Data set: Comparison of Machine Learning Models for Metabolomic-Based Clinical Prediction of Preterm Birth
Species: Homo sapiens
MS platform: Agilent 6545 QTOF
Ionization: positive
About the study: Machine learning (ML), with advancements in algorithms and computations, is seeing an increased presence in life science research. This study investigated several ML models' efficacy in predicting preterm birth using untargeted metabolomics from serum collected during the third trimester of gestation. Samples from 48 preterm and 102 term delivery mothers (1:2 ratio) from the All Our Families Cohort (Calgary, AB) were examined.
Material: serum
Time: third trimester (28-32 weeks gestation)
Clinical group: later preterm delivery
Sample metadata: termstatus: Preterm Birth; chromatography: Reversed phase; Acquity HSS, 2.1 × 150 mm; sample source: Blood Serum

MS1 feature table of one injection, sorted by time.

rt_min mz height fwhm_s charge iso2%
9.20 235.166 9.3e2 13 - -
9.21 542.323 3.7e3 4 1 -
9.21 365.171 1.4e3 4 1 -
9.21 512.216 1.2e3 3 1 -
9.21 564.304 1.1e3 4 - -
9.21 534.336 9.4e2 12 - -
9.21 540.247 7.3e2 4 - -
9.21 337.234 3.1e3 4 1 -
9.21 324.141 1.3e3 4 - -
9.21 290.638 1.1e3 4 - -
9.22 797.521 1.6e3 11 - -
9.22 242.117 1.4e3 4 2 -
9.22 445.278 1.4e3 4 1 -
9.22 410.255 5.0e3 12 2 -
9.22 293.207 9.4e2 9 - -
9.22 470.367 7.3e2 7 - -
9.22 722.464 6.9e2 7 - -
9.24 319.187 2.1e3 4 1 -
9.24 356.278 9.4e2 3 - -
9.24 407.777 8.5e2 12 - -
9.24 593.869 7.4e2 14 2 -
9.24 512.323 6.4e2 11 - -
9.25 445.198 6.3e2 15 - -
9.25 511.286 9.7e2 4 - -
9.25 311.218 6.5e2 4 - -
9.26 397.254 2.2e3 4 1 25
9.26 251.162 8.9e2 5 - -
9.26 317.171 7.5e2 7 - -
9.26 593.367 1.4e3 13 - -
9.27 439.229 3.3e3 3 1 -
9.27 153.591 8.3e2 5 - -
9.29 571.354 1.9e3 14 2 -
9.29 388.744 1.5e3 12 2 -
9.29 219.174 8.2e2 4 - -
9.30 753.495 3.1e3 12 1 -
9.30 279.098 2.9e3 4 1 -
9.30 388.242 4.1e3 12 1 -
9.31 325.197 3.8e3 4 1 -
9.31 305.208 3.0e3 4 - -
9.31 356.224 6.4e2 3 - -
9.32 651.409 7.0e2 12 - -
9.33 679.459 3.4e3 8 1 9
9.33 549.341 3.0e3 12 - -
9.33 431.297 5.0e3 7 1 -
9.33 279.156 1.2e3 5 - -
9.35 549.843 1.5e3 12 2 -
9.35 266.639 3.8e3 5 2 -
9.35 710.472 2.0e3 10 - -
9.35 546.864 6.8e2 11 2 -
9.36 261.182 9.0e2 4 - -
9.37 269.135 1.5e3 4 - -
9.38 335.161 4.2e3 3 1 -
9.38 365.171 1.3e3 4 1 -
9.38 357.277 1.2e3 4 - -
9.38 415.209 1.0e3 6 - -
9.38 511.286 9.7e2 6 - -
9.39 524.850 9.5e2 12 - -
9.39 231.159 7.6e2 4 - -
9.40 366.229 1.3e3 9 2 -
9.40 516.336 6.3e2 6 - -
9.40 527.329 3.6e3 12 2 -
9.40 170.096 8.7e2 4 - -
9.41 629.396 6.9e2 11 2 -
9.42 197.593 8.1e2 4 - -
9.42 265.213 7.1e2 5 - -
9.42 439.264 1.2e3 3 - -
9.42 353.228 6.8e2 5 - -
9.43 418.305 1.0e3 3 1 -
9.43 439.229 3.8e3 3 1 -
9.43 360.147 1.3e3 4 - -
9.43 503.339 6.2e2 12 - -
9.44 336.195 4.7e3 3 2 -
9.44 298.177 4.5e3 4 1 -
9.44 401.173 3.7e3 4 1 -
9.44 220.133 3.0e3 4 - -
9.44 551.382 2.3e3 3 1 -
9.44 291.156 2.3e3 4 - -
9.44 573.364 2.1e3 3 1 -
9.44 217.158 1.9e3 4 1 -
9.44 178.088 1.8e3 4 2 -
9.44 418.164 1.7e3 5 - -
9.44 234.185 1.3e3 3 - -
9.44 315.681 1.2e3 3 - -
9.44 157.575 1.2e3 5 - -
9.44 228.101 1.1e3 5 2 -
9.44 57.069 9.2e2 5 - -
9.44 434.149 9.0e2 3 - -
9.44 419.148 8.2e2 2 - -
9.44 421.117 7.6e2 4 - -
9.44 299.105 7.2e2 4 - -
9.45 259.167 3.8e3 6 1 -
9.45 505.817 2.4e3 12 - -
9.45 329.207 2.0e3 5 1 -
9.45 453.276 1.4e3 3 2 -
9.45 231.174 1.1e3 4 - -
9.45 258.080 1.3e3 4 - -
9.45 325.176 1.2e3 6 - -
9.45 391.186 7.0e2 3 - -
9.46 485.145 2.8e3 3 1 -
9.46 367.208 1.6e3 3 1 -
9.46 303.156 9.0e2 6 - -
9.46 660.487 6.8e2 11 1 -
9.46 478.291 1.7e3 4 - -
9.46 500.272 6.9e2 4 - -
9.47 305.208 2.7e3 17 1 -
9.48 502.837 1.1e3 13 - -
9.48 327.192 6.3e2 10 - -
9.49 505.315 4.8e3 14 - -
9.49 337.104 2.2e3 3 1 -
9.49 295.187 1.5e3 5 - -
9.49 277.177 7.3e2 10 - -
9.49 387.270 9.3e2 7 - -
9.50 319.224 1.2e3 15 - -
9.51 317.171 1.0e3 4 - -
9.51 472.311 9.2e2 12 - -
9.51 506.318 7.5e2 15 - -
9.51 310.156 1.1e3 4 1 42
9.51 215.582 1.0e3 4 - -
9.51 350.127 7.4e2 4 - -
9.51 481.326 7.1e2 12 - -
9.52 713.240 2.3e3 3 1 -
9.52 372.109 1.3e3 4 - -
9.52 502.292 1.0e3 3 1 -
9.52 409.140 7.9e2 4 - -
9.52 715.238 2.9e3 3 1 49
9.53 341.207 3.9e3 4 1 -
9.53 288.632 8.7e2 5 2 -
9.53 279.156 1.6e3 4 - -
9.54 627.297 7.7e2 4 - -
9.54 539.313 6.4e2 3 - -
9.54 480.825 1.5e3 12 - -
9.56 458.811 1.4e3 12 - -
9.56 200.201 7.7e2 4 - -
9.57 357.278 4.3e3 4 1 -
9.57 504.305 1.3e3 5 - -
9.57 209.153 1.1e3 4 - -
9.57 644.401 1.0e3 13 1 -
9.57 622.890 9.5e2 11 - -
9.57 260.638 7.4e2 5 2 -
9.57 566.320 2.7e3 5 1 -
9.57 622.419 2.7e3 11 - -
9.57 482.323 2.5e3 5 - -
9.57 462.292 1.1e3 9 - -
9.57 616.461 8.7e2 10 1 -
9.58 236.640 1.1e3 5 - -
9.58 450.298 8.9e2 11 - -
9.58 622.390 1.5e3 13 - -
9.58 373.197 6.3e2 5 - -
9.59 291.646 1.8e3 5 2 -
9.59 459.313 8.3e2 10 - -
9.60 377.192 7.1e2 5 - -
9.61 284.330 1.3e3 9 - -
9.61 347.161 1.2e3 3 - -
9.61 321.239 6.5e2 20 - -
9.62 168.578 9.0e2 4 - -
9.62 677.442 6.2e2 8 1 -
9.63 481.276 1.1e3 3 1 -
9.63 899.589 7.3e2 14 1 -
9.63 311.126 1.1e3 4 - -
9.63 439.236 9.2e2 3 - -
9.63 285.101 8.4e2 4 - -
9.63 597.898 6.7e2 10 - -
9.64 359.218 2.8e3 3 1 -
9.64 335.218 1.7e3 4 1 -
9.64 547.283 1.0e3 3 - -
9.64 252.127 7.5e2 3 - -
9.64 367.208 6.5e2 3 - -
9.64 90.976 6.4e2 3 - -
9.64 211.100 6.2e2 3 - -
9.64 258.623 3.0e3 4 2 -
9.64 313.096 1.2e3 5 - -
9.64 235.168 9.7e2 4 - -
9.64 548.275 8.8e2 3 - -
9.64 856.566 7.4e2 11 - -
9.65 179.106 3.0e3 3 - -
9.65 363.177 1.8e3 4 1 -
9.65 436.798 1.5e3 11 2 -
9.65 440.279 8.5e2 10 - -
9.65 339.249 7.9e2 3 - -
9.66 291.231 4.3e3 3 1 -
9.66 600.375 2.3e3 10 2 -
9.66 123.044 1.2e3 3 - -
9.66 605.385 1.1e3 6 1 -
9.66 267.174 6.3e2 5 - -
9.67 524.273 2.1e3 3 - -
9.67 157.083 1.0e3 50 - -
9.67 291.192 9.0e2 5 - -
9.67 347.218 2.3e3 3 1 -
9.67 270.623 1.6e3 3 - -
9.67 428.285 9.4e2 9 2 -
9.67 572.435 8.2e2 9 - -
9.67 271.128 6.6e2 2 - -
9.68 578.363 2.6e3 15 2 -
9.68 293.150 9.6e2 3 - -
9.68 140.068 2.2e3 3 - -
9.69 627.298 3.5e3 7 - -
9.70 255.193 3.3e3 7 1 -
9.70 289.631 1.9e3 6 2 -
9.70 621.280 1.1e3 8 1 -
9.70 303.646 6.5e2 4 - -
